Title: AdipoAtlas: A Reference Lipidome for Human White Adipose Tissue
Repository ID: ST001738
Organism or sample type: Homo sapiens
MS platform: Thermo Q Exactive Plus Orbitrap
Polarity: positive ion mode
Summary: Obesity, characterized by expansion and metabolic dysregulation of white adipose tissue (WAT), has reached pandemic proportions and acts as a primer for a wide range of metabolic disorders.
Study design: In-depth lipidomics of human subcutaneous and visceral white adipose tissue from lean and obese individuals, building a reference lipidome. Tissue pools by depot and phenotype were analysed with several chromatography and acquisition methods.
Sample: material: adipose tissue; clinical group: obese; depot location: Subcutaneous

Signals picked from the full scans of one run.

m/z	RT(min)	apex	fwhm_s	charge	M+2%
102.092	16.05	3.2e6	4	-	-
492.477	16.05	2.4e6	11	1	-
164.013	16.05	1.0e6	72	-	-
764.542	16.06	3.5e6	5	1	8
742.561	16.06	2.1e6	9	1	-
339.289	16.06	1.9e6	8	1	-
159.011	16.06	1.6e6	4	-	-
214.095	16.06	1.4e6	18	-	-
569.541	16.06	1.0e6	7	-	-
159.030	16.06	9.3e5	7	-	-
551.503	16.06	8.0e5	6	-	-
413.378	16.06	6.8e5	9	1	-
722.511	16.06	5.8e5	6	1	-
184.073	16.07	2.9e6	2	-	-
809.588	16.08	1.0e6	10	-	-
141.000	16.09	4.6e6	10	-	-
766.575	16.09	9.2e5	7	1	-
545.456	16.09	7.5e5	7	1	-
740.558	16.09	4.7e6	10	1	-
580.493	16.09	3.7e6	9	1	7
125.000	16.09	1.0e6	3	-	-
797.529	16.09	7.7e5	8	1	-
368.389	16.10	1.4e6	9	-	-
770.569	16.10	1.4e6	10	1	16
125.986	16.10	9.8e5	81	-	-
775.547	16.10	6.3e5	8	1	-
118.065	16.11	2.3e6	19	-	-
214.084	16.11	1.3e6	13	-	-
236.071	16.12	1.1e6	15	-	-
862.624	16.13	1.2e6	7	1	12
739.526	16.13	6.8e5	7	1	-
757.538	16.13	6.0e5	8	1	-
214.084	16.14	1.4e6	5	-	-
885.609	16.14	6.6e5	8	1	-
371.264	16.15	1.5e6	10	-	-
704.610	16.15	7.6e5	10	-	-
832.584	16.16	3.9e6	13	1	17
884.606	16.16	1.0e6	9	-	-
102.092	16.17	2.6e6	8	-	-
125.000	16.17	2.2e6	4	-	-
159.011	16.17	1.8e6	9	-	-
722.548	16.17	1.4e6	7	2	-
175.891	16.17	8.8e5	13	-	-
726.058	16.18	3.3e6	11	1	-
185.077	16.18	8.7e5	7	-	-
371.766	16.18	7.3e5	10	-	-
149.023	16.19	2.0e6	11	-	-
215.089	16.19	1.7e6	300	-	-
757.042	16.19	6.2e5	7	-	-
703.607	16.20	1.8e6	9	-	-
828.551	16.21	1.6e6	15	-	-
215.087	16.21	8.5e5	189	-	-
214.095	16.23	1.3e6	18	-	-
445.367	16.24	1.2e6	10	1	-
1428.123	16.24	8.5e5	11	-	-
1406.142	16.25	4.9e6	9	1	42
741.530	16.25	2.3e6	15	1	12
791.577	16.25	2.1e6	15	-	-
125.000	16.25	1.9e6	4	-	-
829.554	16.25	9.1e5	15	-	-
1442.217	16.25	7.6e5	7	-	-
1076.840	16.25	7.3e5	8	2	-
703.549	16.26	8.9e5	4	-	-
118.065	16.27	2.0e6	4	-	-
159.011	16.27	1.6e6	5	-	-
141.000	16.28	4.1e6	4	-	-
790.574	16.28	4.2e6	16	-	-
1441.214	16.28	8.9e5	8	-	-
526.293	16.28	7.4e5	11	-	-
1429.127	16.28	6.9e5	10	1	-
743.092	16.28	6.6e5	10	-	-
766.539	16.28	6.1e5	11	-	-
118.065	16.31	2.1e6	4	-	-
114.092	16.31	1.5e6	34	-	-
185.077	16.31	6.0e5	8	-	-
544.303	16.32	2.4e6	10	-	-
102.092	16.33	3.3e6	6	-	-
793.543	16.33	2.4e6	11	1	13
149.023	16.33	1.8e6	3	-	-
737.640	16.33	1.6e6	13	-	-
786.540	16.33	1.2e6	13	1	-
361.273	16.33	1.1e6	10	1	-
1409.104	16.33	8.6e5	7	1	34
585.449	16.34	7.2e5	8	1	-
159.011	16.35	1.8e6	3	-	-
103.956	16.36	1.2e6	26	-	-
160.023	16.36	7.2e5	47	-	-
728.519	16.37	3.1e6	11	1	10
118.065	16.37	2.1e6	2	-	-
149.023	16.37	1.7e6	5	-	-
101.079	16.37	7.2e5	167	-	-
743.594	16.37	6.9e5	10	-	-
545.307	16.37	6.2e5	10	-	-
764.522	16.38	6.4e5	9	1	-
796.506	16.41	5.9e5	9	1	-
118.065	16.42	2.2e6	13	-	-
214.084	16.42	1.4e6	18	-	-
102.092	16.43	2.5e6	6	-	-
740.046	16.43	7.4e5	7	1	-
752.558	16.44	8.3e5	12	1	-
751.572	16.45	2.0e6	11	1	25
822.522	16.45	1.3e6	15	1	-
214.095	16.45	1.1e6	7	-	-
723.515	16.46	8.6e5	12	1	-
159.011	16.47	1.8e6	7	-	-
177.055	16.48	1.9e6	7	-	-
149.023	16.48	1.8e6	11	-	-
740.559	16.49	3.2e6	15	1	-
722.511	16.49	2.0e6	12	-	-
792.590	16.49	1.8e6	15	1	18
731.597	16.49	1.7e6	13	-	-
606.509	16.49	1.3e6	13	-	-
770.509	16.49	8.2e5	16	-	-
748.527	16.49	6.5e5	17	1	19
141.000	16.50	4.5e6	11	-	-
102.092	16.50	2.4e6	2	-	-
159.011	16.50	1.7e6	3	-	-
214.095	16.50	1.3e6	6	-	-
780.044	16.50	9.2e5	12	-	-
767.577	16.53	1.6e6	16	-	-
144.982	16.54	5.9e6	5	-	-
141.000	16.54	4.2e6	4	-	-
232.119	16.54	8.7e5	22	-	-
785.578	16.55	4.0e6	9	-	-
766.574	16.55	3.1e6	15	-	-
102.092	16.56	2.9e6	7	-	-
627.534	16.57	4.6e6	8	1	10
872.538	16.57	1.6e6	13	1	-
887.564	16.57	1.4e6	9	1	20
779.543	16.57	8.9e5	11	-	-
810.591	16.58	5.7e6	14	1	-
820.524	16.58	1.2e6	12	-	-
786.580	16.58	7.7e5	8	1	-
904.590	16.59	2.2e6	9	1	18
831.570	16.59	1.4e6	12	1	-
805.052	16.59	1.1e6	7	-	-
909.546	16.59	7.5e5	10	1	-
177.055	16.60	1.8e6	14	-	-
214.095	16.60	9.9e5	12	-	-
830.566	16.62	3.4e6	11	-	-
574.314	16.62	1.0e6	8	-	-
579.515	16.62	1.0e6	9	-	-
144.982	16.63	5.9e6	3	-	-
141.000	16.64	4.4e6	7	-	-
102.092	16.64	3.0e6	8	-	-
159.011	16.64	1.8e6	3	-	-
214.084	16.64	1.4e6	11	-	-
361.273	16.65	9.2e5	10	-	-
184.073	16.66	4.1e6	6	-	-
578.512	16.66	3.0e6	9	-	-
717.590	16.66	1.6e6	12	1	-
835.604	16.66	1.0e6	18	1	-
520.436	16.66	6.5e5	9	-	-
144.982	16.66	5.9e6	4	-	-
792.551	16.66	1.0e6	7	2	-
834.600	16.70	2.0e6	17	-	-
767.542	16.70	8.2e5	13	-	-
1336.074	16.71	7.9e5	6	1	44
754.574	16.71	6.4e5	9	-	-
160.023	16.72	6.5e5	5	-	-
740.522	16.74	2.3e6	10	1	-
524.504	16.75	7.8e5	9	-	-
214.084	16.76	1.4e6	15	-	-
214.095	16.77	1.3e6	20	-	-
759.602	16.77	7.8e5	16	1	-
398.762	16.77	6.7e5	10	-	-
610.184	16.78	1.0e6	11	1	35
770.061	16.78	7.1e5	11	1	-
184.073	16.79	4.9e6	7	-	-
102.092	16.79	3.0e6	4	-	-
632.525	16.79	1.8e6	9	1	12
189.640	16.79	1.1e6	12	-	-
706.593	16.79	5.3e6	11	1	5
816.590	16.79	1.6e6	12	-	-
766.537	16.79	1.2e6	11	-	-
1159.332	16.79	8.3e5	9	1	37
141.000	16.80	3.7e6	2	-	-
817.592	16.82	7.3e5	14	-	-
141.000	16.83	5.0e6	2	-	-
232.119	16.83	7.3e5	3	-	-
160.023	16.83	6.3e5	5	-	-
781.052	16.84	2.7e6	17	-	-
1159.833	16.84	9.5e5	11	-	-
769.559	16.84	8.4e5	8	-	-
1172.840	16.84	6.0e5	7	-	-
806.566	16.85	4.4e6	36	1	-
793.558	16.85	1.2e6	14	-	-
214.084	16.85	1.1e6	10	-	-
102.092	16.86	3.1e6	6	1	-
214.095	16.87	1.3e6	11	-	-
794.060	16.88	1.1e6	13	1	-
160.023	16.88	8.6e5	9	-	-
159.011	16.89	2.0e6	4	-	-
848.538	16.90	3.9e6	13	1	-
796.524	16.90	2.1e6	20	1	-
727.572	16.90	1.5e6	14	1	-
874.553	16.90	8.4e5	11	1	16
146.980	16.92	2.9e6	12	-	-
149.023	16.92	1.7e6	2	-	-
114.092	16.92	1.3e6	10	-	-
118.065	16.93	2.1e6	7	-	-
214.084	16.93	1.5e6	12	-	-
782.555	16.93	8.9e5	4	-	-
536.436	16.96	7.0e5	8	-	-
577.423	16.98	7.0e5	7	1	-
495.441	16.98	4.1e6	8	1	8
535.433	16.98	2.4e6	7	-	-
159.011	16.98	2.2e6	16	-	-
716.522	16.98	1.6e6	9	1	-
742.537	16.98	1.2e6	12	1	15
739.572	16.98	9.0e5	8	1	-
778.072	16.98	9.0e5	7	2	-
561.449	16.99	5.6e6	8	1	6
102.092	16.99	3.0e6	5	-	-
797.588	16.99	6.7e5	12	1	-
530.478	17.00	2.6e6	10	1	9
791.581	17.00	8.5e5	6	-	-
232.119	17.01	8.2e5	11	-	-
717.590	17.02	4.8e6	12	1	11
748.527	17.02	2.6e6	10	1	13
522.460	17.02	2.5e6	16	1	-
843.582	17.02	1.8e6	19	1	-
285.242	17.02	9.5e5	11	1	-
819.609	17.03	8.9e5	10	-	-
257.211	17.03	8.4e5	8	-	-
774.542	17.03	6.4e5	10	1	-
141.000	17.06	4.8e6	16	-	-
685.435	17.07	9.0e5	13	-	-
682.487	17.07	6.9e5	10	-	-
184.073	17.08	4.0e6	8	-	-
753.645	17.08	6.5e5	7	-	-
539.467	17.09	7.7e5	14	1	-
232.119	17.09	7.4e5	4	-	-
776.598	17.11	6.0e6	18	1	6
184.073	17.11	4.8e6	10	-	-
774.589	17.11	1.1e6	21	-	-
558.500	17.11	1.0e6	13	-	-
214.095	17.11	1.4e6	10	-	-
766.610	17.11	7.4e5	5	-	-
160.023	17.11	7.3e5	13	-	-
214.084	17.12	1.4e6	10	-	-
776.096	17.12	9.4e5	13	-	-
141.000	17.13	4.6e6	7	-	-
214.095	17.13	1.3e6	12	1	-
782.075	17.13	9.6e5	13	1	-
311.258	17.14	1.0e6	14	-	-
757.624	17.14	7.2e5	12	-	-
811.604	17.15	3.6e6	18	-	-
522.524	17.15	1.8e6	9	1	-
753.648	17.15	9.7e5	6	-	-
766.610	17.15	8.8e5	7	1	-
144.982	17.16	5.3e6	6	-	-
232.119	17.17	8.5e5	9	-	-
770.585	17.17	5.9e5	11	1	-
812.606	17.19	9.9e5	16	-	-
856.543	17.20	1.3e6	8	-	-
149.023	17.22	1.9e6	18	-	-
214.084	17.22	1.3e6	9	-	-
283.226	17.23	5.9e5	11	-	-
159.011	17.24	1.9e6	4	-	-
103.956	17.24	9.9e5	17	-	-
857.546	17.24	5.8e5	8	-	-
144.982	17.25	6.0e6	7	-	-
547.472	17.25	4.5e6	17	-	-
814.571	17.25	3.4e6	13	1	12
102.092	17.25	3.2e6	15	-	-
177.055	17.25	2.0e6	37	-	-
818.605	17.25	1.8e6	25	-	-
790.561	17.25	1.7e6	10	-	-
804.529	17.25	1.2e6	11	-	-
738.540	17.25	1.0e6	11	1	-
711.566	17.25	7.9e5	9	1	-
768.551	17.26	8.6e5	17	1	-
114.092	17.28	1.4e6	10	-	-
103.956	17.29	9.6e5	3	-	-
102.092	17.30	2.9e6	3	-	-
796.584	17.31	2.5e6	13	1	-
548.475	17.31	1.6e6	18	1	-
603.438	17.32	1.1e6	10	1	-
285.242	17.32	9.7e5	12	-	-
214.084	17.33	1.5e6	5	-	-
674.511	17.33	5.8e5	7	-	-
692.559	17.36	2.1e6	13	1	-
159.011	17.36	1.8e6	7	-	-
663.495	17.36	6.0e5	10	-	-
149.023	17.36	1.6e6	8	-	-
214.095	17.36	1.1e6	13	-	-
658.540	17.36	1.0e6	11	1	14
337.273	17.38	8.0e5	10	1	-
746.509	17.39	3.6e6	10	1	-
718.575	17.39	3.4e6	18	1	11
102.092	17.39	3.4e6	4	-	-
184.073	17.39	2.7e6	16	-	-
816.587	17.39	2.7e6	14	1	-
772.525	17.39	1.2e6	11	1	-
591.498	17.39	6.2e5	11	-	-
573.487	17.40	2.3e6	12	1	9
614.483	17.40	1.8e6	16	1	-
613.480	17.43	4.2e6	16	-	-
159.011	17.43	2.0e6	3	-	-
610.531	17.43	1.0e6	13	-	-
798.600	17.43	8.1e5	30	-	-
144.982	17.44	6.0e6	6	-	-
118.065	17.44	2.3e6	19	-	-
745.582	17.44	2.0e6	12	-	-
149.023	17.44	1.8e6	4	-	-
114.092	17.44	1.3e6	7	-	-
160.023	17.44	8.2e5	19	-	-
141.000	17.45	4.9e6	11	-	-
103.956	17.45	1.0e6	13	-	-
118.065	17.47	2.4e6	2	-	-
776.559	17.47	5.8e5	11	-	-
770.596	17.48	5.3e6	12	1	-
539.523	17.48	3.1e6	11	1	-
214.084	17.49	1.5e6	13	-	-
790.572	17.49	4.7e6	20	-	-
520.509	17.50	3.8e6	11	1	7
118.065	17.51	2.1e6	8	-	-
159.011	17.51	1.9e6	4	-	-
820.621	17.51	9.8e5	18	1	-
576.475	17.52	8.2e5	8	1	-
1098.013	17.52	5.9e5	6	1	-
560.501	17.53	5.7e6	9	1	6
772.584	17.53	5.4e6	17	1	-
102.092	17.53	4.1e6	7	-	-
791.575	17.53	2.4e6	20	-	-
832.543	17.53	9.7e5	11	1	-
780.530	17.53	8.1e5	15	1	-
832.582	17.53	7.8e5	13	-	-
629.454	17.54	8.1e5	17	1	-
794.568	17.54	6.9e5	16	-	-
214.095	17.55	1.3e6	18	-	-
103.956	17.56	9.5e5	3	-	-
102.092	17.59	3.2e6	3	-	-
214.084	17.59	1.3e6	8	-	-
159.030	17.62	1.1e6	13	-	-
722.509	17.62	7.1e5	10	-	-
141.000	17.63	4.6e6	11	-	-
149.023	17.63	1.9e6	23	-	-
214.085	17.63	1.4e6	8	-	-
700.527	17.65	4.2e6	11	1	11
606.486	17.65	9.0e5	8	1	-
655.469	17.65	7.5e5	7	1	-
639.496	17.66	4.5e6	7	1	10
780.589	17.66	3.6e6	24	1	13
102.092	17.66	3.5e6	7	-	-
146.980	17.66	3.2e6	49	-	-
1158.034	17.66	1.6e6	5	1	28
726.543	17.66	1.4e6	11	1	-
856.582	17.66	1.3e6	8	1	-
564.535	17.66	1.2e6	9	1	-
544.303	17.66	8.0e5	12	1	-
586.517	17.66	7.3e5	8	-	-
159.011	17.67	2.0e6	10	-	-
141.000	17.68	4.9e6	5	-	-
103.956	17.68	1.0e6	12	-	-
772.611	17.68	1.8e6	11	-	-
599.503	17.68	6.0e5	18	-	-
214.084	17.70	1.4e6	14	-	-
753.587	17.71	4.0e6	8	1	-
824.538	17.72	5.9e5	7	1	-
184.073	17.74	4.5e6	6	-	-
141.000	17.75	4.6e6	5	-	-
214.095	17.75	1.3e6	19	-	-
756.551	17.76	5.0e6	20	1	-
704.558	17.76	2.3e6	12	-	-
570.509	17.76	1.2e6	11	-	-
783.636	17.76	1.2e6	12	-	-
730.573	17.76	9.4e5	12	-	-
739.546	17.76	6.8e5	8	-	-
535.472	17.76	6.8e5	11	1	-
757.593	17.77	1.1e6	12	-	-
770.061	17.77	8.4e5	11	2	-
760.538	17.77	8.4e5	5	-	-
610.531	17.77	7.9e5	8	-	-
792.552	17.77	7.1e5	8	-	-
102.092	17.79	3.5e6	6	1	-
125.000	17.80	1.2e6	9	-	-
738.542	17.80	1.1e6	10	-	-
591.498	17.80	9.9e5	7	-	-
685.203	17.80	7.1e5	9	-	-
185.077	17.80	6.6e5	6	-	-
609.528	17.81	3.1e6	10	-	-
756.589	17.81	2.3e6	15	-	-
190.144	17.81	1.3e6	5	-	-
705.562	17.81	1.1e6	8	1	-
617.514	17.81	8.3e5	16	1	-
784.640	17.81	7.4e5	10	-	-
1162.355	17.81	5.8e5	11	-	-
141.000	17.82	4.2e6	4	-	-
760.613	17.83	2.4e6	8	-	-
684.203	17.83	1.4e6	10	-	-
686.200	17.83	6.6e5	5	-	-
760.631	17.84	1.4e6	13	-	-
798.540	17.84	1.3e6	26	1	-
190.144	17.84	1.2e6	9	-	-
1162.857	17.84	8.2e5	10	-	-
760.548	17.85	2.7e6	13	-	-
214.084	17.85	1.6e6	8	-	-
771.575	17.85	7.6e5	10	2	-
